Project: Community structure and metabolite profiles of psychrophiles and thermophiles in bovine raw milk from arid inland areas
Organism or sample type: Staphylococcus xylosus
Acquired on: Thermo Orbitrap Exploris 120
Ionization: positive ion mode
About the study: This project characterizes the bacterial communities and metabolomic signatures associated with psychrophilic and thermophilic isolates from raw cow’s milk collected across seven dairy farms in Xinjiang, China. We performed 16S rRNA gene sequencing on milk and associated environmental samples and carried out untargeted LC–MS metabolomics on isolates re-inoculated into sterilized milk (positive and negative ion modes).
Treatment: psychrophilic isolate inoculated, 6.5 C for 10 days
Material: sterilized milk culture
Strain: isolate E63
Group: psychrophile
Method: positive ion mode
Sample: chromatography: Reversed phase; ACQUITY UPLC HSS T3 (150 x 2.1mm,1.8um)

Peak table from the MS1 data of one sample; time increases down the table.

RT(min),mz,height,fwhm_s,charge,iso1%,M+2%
4.06,237.1701,2.1e5,4,1,16,-
4.06,357.2364,1.2e5,2,2,42,-
4.06,348.7229,1.1e5,2,2,33,-
4.06,483.6475,7.9e4,14,-,-,-
4.06,335.2318,4.5e4,11,-,-,-
4.06,268.3868,5.9e4,4,-,-,-
4.07,124.0871,4.4e5,4,-,-,-
4.07,696.4383,9.0e4,3,1,40,-
4.07,645.9382,6.5e4,20,-,-,-
4.07,340.2096,5.9e4,2,2,32,-
4.07,258.9796,1.8e5,19,-,-,-
4.07,106.0652,7.6e4,2,-,-,-
4.07,351.9807,7.0e4,15,-,-,-
4.07,196.1125,6.8e4,3,-,-,-
4.07,689.9639,6.5e4,14,-,-,-
4.08,177.0549,1.2e5,2,-,-,-
4.08,268.1861,1.2e5,14,-,-,-
4.08,199.1263,6.5e4,2,-,-,-
4.08,323.4728,2.7e5,16,-,-,-
4.08,259.1804,1.5e5,17,-,-,-
4.08,668.9543,1.3e5,16,-,-,-
4.08,290.5913,1.3e5,22,-,-,-
4.08,430.9612,1.2e5,11,3,67,-
4.08,259.3809,9.1e4,4,-,-,-
4.08,354.7438,5.7e4,2,2,47,-
4.08,460.6466,4.4e4,18,-,-,-
4.09,334.4794,4.3e5,17,-,-,-
4.09,267.7849,2.9e5,22,-,-,-
4.09,186.1280,2.7e5,3,1,17,-
4.09,445.6367,2.4e5,19,-,-,-
4.09,323.7236,2.2e5,15,-,-,-
4.09,379.2496,2.1e5,2,2,44,-
4.09,155.1069,1.9e5,4,1,11,-
4.09,204.0811,8.6e4,3,-,-,-
4.09,276.7908,6.0e4,10,-,-,-
4.09,646.4397,5.7e4,6,-,-,-
4.09,370.4902,5.1e4,4,-,-,-
4.09,405.5247,4.6e4,6,-,-,-
4.09,282.1878,4.5e4,3,-,-,-
4.09,334.7302,3.0e5,22,-,-,-
